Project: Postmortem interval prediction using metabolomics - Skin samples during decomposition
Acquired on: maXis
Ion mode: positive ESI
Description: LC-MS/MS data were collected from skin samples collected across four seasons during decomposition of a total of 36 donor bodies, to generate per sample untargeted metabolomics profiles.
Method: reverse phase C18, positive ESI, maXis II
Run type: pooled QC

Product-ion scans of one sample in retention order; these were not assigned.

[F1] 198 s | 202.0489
strong (>30%): 202.0479
medium (5-30%): 85.0990 99.0437 100.9563 125.0612 128.9386 133.1102 137.1207 167.1048 178.9668 183.1420 185.0054 191.0357

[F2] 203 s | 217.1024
strong (>30%): 105.0357 160.9827 161.0863 176.0006
medium (5-30%): 180.0159 181.1578 197.0125 215.0219

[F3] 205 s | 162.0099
strong (>30%): 105.0356
medium (5-30%): 105.0120 107.0422

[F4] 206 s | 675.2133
strong (>30%): 365.1339
medium (5-30%): 333.0603 337.1025 366.1382
weak (<5%): 334.0625

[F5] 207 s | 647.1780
strong (>30%): 333.0617 337.1038
medium (5-30%): 334.0591 338.1065
weak (<5%): 335.0653

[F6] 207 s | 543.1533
strong (>30%): 233.0787 333.0666 337.1040
medium (5-30%): 95.0152 234.0867 334.0406 334.0746 337.0185 338.0878 414.4515
weak (<5%): 89.1079 247.9207 312.9752 334.0003 360.9404 423.2459 424.4150 454.9050 460.9772 508.4809

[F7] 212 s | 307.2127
strong (>30%): 109.0776 163.0017 307.2092
medium (5-30%): 153.0065 171.0199 223.1091 224.1284 246.1275 289.2464

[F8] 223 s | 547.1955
strong (>30%): 337.1040
medium (5-30%): 233.0811 338.1082
weak (<5%): 339.1126

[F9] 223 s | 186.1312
strong (>30%): 163.1131 181.1237 186.1319
medium (5-30%): 127.0895 145.1049 164.1131 181.0883 182.1148
weak (<5%): 79.0220 97.0580 121.0668 145.0271 161.1028 162.7939 164.0815 167.0641 182.1325

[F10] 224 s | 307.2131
strong (>30%): 223.1224 307.2160
medium (5-30%): 118.9952 137.0056 153.0179 171.0166 199.1152 209.1592 239.1051 284.8219 305.1306 305.1909 305.2354

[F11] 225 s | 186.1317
strong (>30%): 163.1161 186.1322
medium (5-30%): 127.0915 145.0956 164.1207 181.1256
weak (<5%): 181.0281

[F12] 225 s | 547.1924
strong (>30%): 337.1046 338.1107
medium (5-30%): 233.0815

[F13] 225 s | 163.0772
strong (>30%): 105.0347 163.0753
medium (5-30%): 106.0319 128.0900

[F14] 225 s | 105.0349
strong (>30%): 105.0349
medium (5-30%): 95.0511

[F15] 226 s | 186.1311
strong (>30%): 163.1147 181.1278 186.1307
medium (5-30%): 164.1186
weak (<5%): 127.0330 145.1024 146.1064 182.1257

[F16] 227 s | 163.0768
strong (>30%): 105.0320 163.0783
medium (5-30%): 107.0396

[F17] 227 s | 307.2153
strong (>30%): 307.2132
medium (5-30%): 121.0144 147.1211 153.0036 171.0024 196.9981 215.0272 223.1186 224.1239 240.7951 269.1546 281.0444 283.0319
weak (<5%): 137.1509 196.9637 246.1456

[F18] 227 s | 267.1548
strong (>30%): 159.0637 229.0361 231.1410 233.0599 242.9122 243.0554 247.1250 247.2329 265.2436
medium (5-30%): 265.1821

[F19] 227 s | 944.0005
strong (>30%): 943.9926
medium (5-30%): 191.1402 303.0275 337.1176 437.2618 451.4670 458.0805 470.8210 499.1490 629.1913 672.8294 701.2906
weak (<5%): 437.1060 559.1104 588.9637 598.2674 661.0250 785.1351 845.2584 923.3293 942.2148

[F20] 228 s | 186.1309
strong (>30%): 163.1150 186.1324
medium (5-30%): 145.1051 164.0850 164.1122 181.1247
weak (<5%): 127.0995

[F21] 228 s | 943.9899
strong (>30%): 943.9919
medium (5-30%): 105.0477 263.0437 288.9118 337.1030 365.1374 371.2232 390.9120 404.4763 426.9831 427.0086 508.8676 523.2401 533.1177 565.8905 637.9196 658.2127 766.6105 902.0115
weak (<5%): 233.0975 408.8017 485.0969 553.1989 566.9521 582.6672 627.3087 663.3724 664.2825

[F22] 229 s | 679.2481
strong (>30%): 337.1048 365.1356
medium (5-30%): 337.0581 338.1070 366.1382
weak (<5%): 367.1398

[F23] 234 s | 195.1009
strong (>30%): 95.0737 195.0994

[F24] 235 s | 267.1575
strong (>30%): 267.1546
medium (5-30%): 155.1088 160.9982 173.0938 208.0952 209.1246 214.9836 227.0492 228.0141 229.0775 237.0847 243.0919 245.0678 249.1490 265.0870

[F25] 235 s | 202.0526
strong (>30%): 202.0542
medium (5-30%): 107.0869 109.0328 160.9917 163.0818 179.1050 185.0746 200.1011

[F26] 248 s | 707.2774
strong (>30%): 365.1374
medium (5-30%): 220.0760 337.1108 338.1071 365.0749 366.1172 366.1436 409.0444
weak (<5%): 323.2552 350.1156 367.1454 391.1056 391.1534 409.0020 445.0439

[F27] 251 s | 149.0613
strong (>30%): 149.0591
medium (5-30%): 105.0172 105.0347
weak (<5%): 88.0150

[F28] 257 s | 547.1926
strong (>30%): 337.1032
medium (5-30%): 233.0780 338.1078

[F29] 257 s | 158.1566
strong (>30%): 158.1565
medium (5-30%): 95.0837 111.0676 141.0829

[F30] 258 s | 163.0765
strong (>30%): 163.0758
medium (5-30%): 105.0275

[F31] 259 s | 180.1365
strong (>30%): 180.1391
medium (5-30%): 107.0620 163.1348

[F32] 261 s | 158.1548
strong (>30%): 158.1553
medium (5-30%): 102.0926

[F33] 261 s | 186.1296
strong (>30%): 163.1165
medium (5-30%): 98.8518 107.0774 121.0701 121.0930 125.9827 127.1141 145.1016 146.1005 163.0820 164.1158 167.0804 179.0315 181.0965 181.1243 182.1319

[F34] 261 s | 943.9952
strong (>30%): 159.0799 219.1386 256.0798 262.9647 267.0948 277.1177 335.1714 337.1042 345.0262 395.0206 405.0121 405.1031 511.1549 520.9680 523.1293 529.3155 550.1501 571.3301 599.9061 631.2396 659.1931 716.4066 737.1296 788.9636 801.1450 941.1024 941.4851 941.5796

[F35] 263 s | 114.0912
strong (>30%): 114.0929
medium (5-30%): 113.9592 114.0585

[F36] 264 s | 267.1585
strong (>30%): 115.1055 173.1522 174.0508 195.1153 211.1307 215.0125 228.0466 249.1531 249.1789 249.1921 251.1990 261.0835 264.1098

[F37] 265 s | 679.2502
strong (>30%): 337.1068 365.1346
medium (5-30%): 338.1050 366.1422
weak (<5%): 367.1434

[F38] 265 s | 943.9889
strong (>30%): 337.1010 943.9902
medium (5-30%): 185.1140 245.0870 259.1069 265.1360 268.8695 323.0467 338.1213 351.1850 381.0490 387.0013 416.8240 433.0473 520.8621 573.0023 604.3300 732.9449 757.0286 799.9541 870.0013 887.4285
weak (<5%): 558.0090 901.9969

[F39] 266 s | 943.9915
strong (>30%): 943.9943
medium (5-30%): 105.0683 106.9248 205.9382 269.1181 279.2791 295.9994 324.9062 337.0380 337.0715 337.1102 410.2513 433.1397 449.0476 466.9310 491.1066 503.1981 541.0726 631.9936 632.3895 635.3591 657.9700 658.1700 666.9891 669.6769 773.1220 901.9844 942.0406

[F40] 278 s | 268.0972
strong (>30%): 184.1183 268.0976
medium (5-30%): 109.1028 160.9972 173.1429 183.1406 184.0972 198.1144 212.1002 223.1274 224.1902 249.1450 262.1041
weak (<5%): 211.9160 239.1480

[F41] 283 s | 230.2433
strong (>30%): 230.2470
medium (5-30%): 169.0962 175.0718 207.8979 212.1011 212.2362
weak (<5%): 105.0379 213.7855

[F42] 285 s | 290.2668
strong (>30%): 105.0312 107.0764 160.9860 223.1157 233.0670 233.0855 242.2454 247.2090 249.1337 267.1559
medium (5-30%): 153.0634 272.3230 283.0054

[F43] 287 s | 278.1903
strong (>30%): 105.0671 149.0138 179.0862 203.1099 216.0915 218.0951 233.1115 233.1365 233.2039 234.1280 235.0949 243.1038 249.1815
medium (5-30%): 123.1181 142.0774 164.1186 189.0365 191.0779 233.1594 245.2102 274.0228

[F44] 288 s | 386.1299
strong (>30%): 229.1131 386.1273
medium (5-30%): 162.0715 179.1184 196.9992 203.1044 215.1020 229.0792 230.0903 230.1123 231.1083 232.1247 261.1186 335.2110 370.1942
weak (<5%): 156.1608

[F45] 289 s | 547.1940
strong (>30%): 337.1061
medium (5-30%): 233.0771 337.0466 338.1122
weak (<5%): 234.0840

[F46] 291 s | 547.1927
strong (>30%): 337.1049
medium (5-30%): 233.0801 338.1076

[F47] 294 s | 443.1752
strong (>30%): 233.0820
medium (5-30%): 214.0234 233.0427 234.0706 234.0836 235.0594 235.0901 241.0930 245.1774 269.1696 283.0415 285.0360 315.1438 333.0887 397.1398 401.0751
weak (<5%): 234.0055

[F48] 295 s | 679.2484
strong (>30%): 337.1047 365.1360
medium (5-30%): 338.1104 366.1416

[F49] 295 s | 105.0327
strong (>30%): 105.0338
medium (5-30%): 105.0666

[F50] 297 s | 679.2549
strong (>30%): 337.1047 365.1359
medium (5-30%): 338.1103 366.1404

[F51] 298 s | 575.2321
strong (>30%): 337.1028 365.1320
medium (5-30%): 197.0086 233.0850 261.0887 261.1125 262.0977 263.1200 336.1190 338.1112 366.1388 407.4373 477.3434
weak (<5%): 234.0828 337.0500 366.0681 420.2705 551.2626
